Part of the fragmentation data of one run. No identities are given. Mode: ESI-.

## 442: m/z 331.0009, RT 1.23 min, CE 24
269.050: 2%, 260.892: 10%, 246.982: 4%, 180.973: 2%, 166.994: 2%, 162.111: 2%, 159.810: 2%, 141.016: 42%, 128.004: 4%, 127.000: 100%, 112.985: 28%, 106.924: 2%, 92.076: 5%, 59.013: 14%

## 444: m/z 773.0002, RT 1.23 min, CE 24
483.455: 64%, 350.749: 46%, 306.287: 54%, 280.979: 75%, 141.016: 100%, 127.001: 98%, 117.115: 50%, 116.971: 63%, 113.992: 49%, 110.126: 48%, 101.024: 51%

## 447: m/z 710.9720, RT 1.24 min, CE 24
635.188: 30%, 589.694: 28%, 396.971: 32%, 372.875: 29%, 328.987: 40%, 314.970: 100%, 300.953: 46%, 225.775: 27%, 183.076: 27%, 165.139: 28%, 92.077: 59%, 92.072: 39%

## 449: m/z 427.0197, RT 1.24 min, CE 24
418.179: 3%, 399.936: 3%, 324.887: 8%, 310.872: 3%, 263.012: 6%, 262.974: 3%, 260.891: 15%, 246.982: 9%, 236.189: 2%, 223.021: 7%, 194.988: 5%, 142.019: 5%, 141.016: 100%, 127.000: 34%, 112.984: 27%, 92.077: 3%, 59.012: 12%

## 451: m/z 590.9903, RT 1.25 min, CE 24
372.928: 18%, 358.912: 17%, 342.896: 15%, 328.985: 21%, 324.709: 11%, 246.981: 24%, 209.004: 19%, 141.016: 61%, 127.001: 100%, 120.974: 11%, 112.985: 37%, 92.077: 13%, 92.072: 15%

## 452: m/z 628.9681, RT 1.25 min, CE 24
534.367: 23%, 528.211: 22%, 405.277: 21%, 346.183: 24%, 328.983: 27%, 314.970: 100%, 300.955: 42%, 232.966: 58%, 141.017: 19%, 92.074: 21%, 67.000: 24%

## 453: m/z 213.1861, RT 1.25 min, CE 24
213.186: 100%, 169.918: 7%, 168.920: 9%, 131.082: 7%, 113.999: 4%, 92.077: 10%, 92.072: 7%, 78.958: 16%, 59.043: 5%, 59.012: 14%, 57.078: 5%

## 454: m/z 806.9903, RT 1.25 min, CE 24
553.420: 81%, 114.170: 100%, 86.278: 69%, 82.903: 73%, 58.853: 62%, 57.065: 64%

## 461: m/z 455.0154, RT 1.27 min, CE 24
333.947: 5%, 320.362: 5%, 290.926: 10%, 209.004: 17%, 142.020: 4%, 141.016: 100%, 128.004: 5%, 127.000: 100%, 108.119: 4%, 101.871: 4%, 59.012: 12%

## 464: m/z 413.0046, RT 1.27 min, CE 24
411.457: 12%, 310.872: 12%, 260.893: 29%, 246.982: 32%, 141.016: 68%, 127.000: 100%, 118.002: 13%, 114.002: 11%, 112.985: 24%, 92.075: 22%, 82.881: 9%, 59.013: 14%

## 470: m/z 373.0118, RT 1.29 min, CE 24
290.926: 6%, 209.004: 7%, 141.016: 83%, 128.004: 5%, 127.000: 100%, 71.088: 3%, 59.012: 13%

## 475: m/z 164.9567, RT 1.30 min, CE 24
162.893: 2%, 96.968: 100%, 78.958: 18%

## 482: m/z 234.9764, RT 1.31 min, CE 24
234.977: 2%, 208.950: 3%, 207.952: 3%, 191.984: 8%, 127.000: 3%, 112.985: 2%, 96.968: 4%, 59.013: 100%

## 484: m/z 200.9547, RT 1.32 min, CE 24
200.954: 6%, 199.170: 37%, 199.133: 8%, 159.893: 10%, 158.893: 6%, 157.035: 7%, 149.052: 4%, 122.940: 5%, 116.972: 5%, 116.928: 4%, 90.035: 4%, 78.958: 100%, 59.013: 95%

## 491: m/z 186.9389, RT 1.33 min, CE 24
185.154: 62%, 185.118: 65%, 159.892: 19%, 159.014: 70%, 141.128: 16%, 125.096: 22%, 84.044: 14%, 78.958: 100%, 59.012: 41%

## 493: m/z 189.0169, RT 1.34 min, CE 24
163.087: 3%, 160.976: 5%, 159.015: 3%, 122.032: 9%, 121.028: 100%, 120.056: 2%, 78.957: 5%, 59.013: 5%

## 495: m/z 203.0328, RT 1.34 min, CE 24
201.025: 2%, 174.992: 11%, 160.976: 3%, 135.044: 10%, 122.032: 8%, 121.028: 100%, 116.049: 2%, 78.958: 4%, 59.013: 18%

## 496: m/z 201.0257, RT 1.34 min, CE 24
201.025: 18%, 199.170: 38%, 199.133: 10%, 159.893: 7%, 158.892: 9%, 157.035: 9%, 90.038: 4%, 78.958: 66%, 71.000: 4%, 60.016: 5%, 59.013: 100%

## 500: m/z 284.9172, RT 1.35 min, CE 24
283.265: 100%, 217.004: 4%, 203.031: 4%, 202.987: 13%, 201.025: 4%, 200.954: 42%, 198.919: 5%, 186.938: 9%, 141.149: 3%, 121.028: 12%, 112.049: 3%, 96.968: 6%, 78.958: 17%, 59.012: 11%

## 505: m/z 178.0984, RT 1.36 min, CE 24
178.098: 5%, 96.968: 100%, 78.958: 17%, 59.012: 6%

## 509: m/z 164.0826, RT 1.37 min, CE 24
164.082: 3%, 147.044: 5%, 138.055: 2%, 96.968: 100%, 78.958: 15%

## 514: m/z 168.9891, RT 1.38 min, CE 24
168.989: 100%, 146.944: 6%, 125.071: 9%, 106.932: 6%, 83.024: 8%, 78.958: 16%, 75.003: 5%, 59.012: 5%

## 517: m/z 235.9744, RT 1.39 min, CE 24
235.974: 4%, 207.953: 3%, 191.984: 7%, 59.013: 100%

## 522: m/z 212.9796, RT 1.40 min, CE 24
211.171: 42%, 169.918: 51%, 169.159: 40%, 168.989: 100%, 168.920: 60%, 122.044: 24%, 108.952: 23%, 78.958: 99%, 71.049: 20%, 59.012: 68%

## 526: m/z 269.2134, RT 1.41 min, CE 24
269.213: 86%, 200.955: 51%, 191.828: 11%, 186.939: 100%, 78.958: 32%, 61.017: 14%, 59.013: 59%

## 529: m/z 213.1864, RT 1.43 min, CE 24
213.186: 100%, 192.058: 6%, 180.859: 12%, 169.918: 10%, 168.988: 10%, 168.920: 23%, 78.958: 29%, 59.012: 11%, 55.900: 5%

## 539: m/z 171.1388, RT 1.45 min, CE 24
171.138: 100%, 153.092: 12%, 127.112: 42%, 99.080: 11%, 89.023: 31%, 85.934: 10%, 83.023: 10%, 71.048: 10%, 59.013: 11%

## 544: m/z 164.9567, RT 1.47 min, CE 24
162.892: 6%, 138.056: 3%, 123.056: 3%, 121.028: 2%, 106.040: 3%, 105.045: 3%, 96.968: 100%, 92.074: 2%, 90.922: 2%, 83.024: 2%, 79.029: 2%, 78.958: 17%

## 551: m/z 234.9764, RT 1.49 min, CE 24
234.977: 2%, 207.952: 4%, 191.983: 8%, 59.013: 100%

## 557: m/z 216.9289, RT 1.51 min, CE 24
198.917: 4%, 175.996: 4%, 174.992: 62%, 96.968: 37%, 78.958: 10%, 60.016: 3%, 59.013: 100%

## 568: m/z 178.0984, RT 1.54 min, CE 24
178.098: 21%, 158.924: 5%, 120.056: 8%, 96.968: 100%, 92.928: 3%, 91.920: 6%, 90.932: 6%, 90.923: 3%, 89.924: 3%, 78.958: 28%, 59.013: 41%

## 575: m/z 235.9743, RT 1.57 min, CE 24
235.974: 4%, 207.952: 4%, 191.984: 8%, 59.013: 100%

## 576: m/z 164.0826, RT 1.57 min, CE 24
164.082: 7%, 162.018: 4%, 161.034: 3%, 138.055: 4%, 121.028: 5%, 120.056: 4%, 112.877: 2%, 106.040: 4%, 105.045: 4%, 96.968: 100%, 91.930: 3%, 90.922: 3%, 83.023: 3%, 78.958: 13%, 61.888: 2%, 59.012: 5%, 50.046: 2%

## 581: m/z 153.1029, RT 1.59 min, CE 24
153.103: 28%, 151.087: 25%, 120.896: 36%, 118.899: 59%, 101.076: 26%, 96.968: 78%, 96.890: 19%, 96.055: 22%, 95.060: 100%, 81.044: 38%, 78.958: 26%, 67.029: 22%, 65.997: 51%, 65.923: 19%, 59.013: 30%

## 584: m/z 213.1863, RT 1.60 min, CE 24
213.186: 100%, 180.858: 18%, 179.857: 5%, 169.918: 12%, 168.920: 20%, 116.150: 4%, 102.060: 5%, 92.076: 6%, 78.958: 29%, 59.012: 12%

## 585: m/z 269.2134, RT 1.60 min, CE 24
269.213: 100%, 267.232: 28%, 229.233: 19%, 209.067: 21%, 200.955: 29%, 186.938: 47%, 136.010: 20%, 72.024: 14%, 59.012: 73%

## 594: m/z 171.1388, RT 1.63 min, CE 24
171.139: 100%, 162.882: 11%, 153.092: 12%, 127.112: 40%, 127.075: 19%, 125.097: 11%, 89.023: 29%, 71.049: 13%, 59.012: 12%

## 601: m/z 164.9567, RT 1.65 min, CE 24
162.893: 10%, 138.055: 11%, 121.060: 4%, 121.028: 9%, 120.870: 4%, 120.055: 5%, 118.923: 6%, 106.040: 7%, 105.044: 12%, 96.968: 100%, 90.922: 7%, 83.024: 6%, 81.078: 4%, 78.958: 22%, 61.005: 4%, 59.012: 6%

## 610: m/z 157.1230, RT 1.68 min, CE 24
157.123: 100%, 155.071: 4%, 139.076: 4%, 130.040: 8%, 116.928: 9%, 115.920: 24%, 113.925: 6%, 113.096: 11%, 111.080: 4%, 100.932: 7%, 99.925: 4%, 96.968: 17%, 96.963: 3%, 78.958: 8%, 59.012: 41%, 57.033: 4%

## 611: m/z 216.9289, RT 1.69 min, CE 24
215.009: 3%, 198.917: 5%, 192.030: 2%, 190.098: 2%, 175.996: 3%, 174.992: 52%, 96.968: 28%, 78.958: 8%, 59.013: 100%

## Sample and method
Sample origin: Homo sapiens
MS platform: Thermo Q Exactive Orbitrap
Material: cultured cells
Strain: mobilized peripheral blood CD34+ cells
Sample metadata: group: mPB-CD34+; chromatography: Reversed phase; ACQUITY UPLC HSS T3 (150 x 2.1mm,1.8um)
Title: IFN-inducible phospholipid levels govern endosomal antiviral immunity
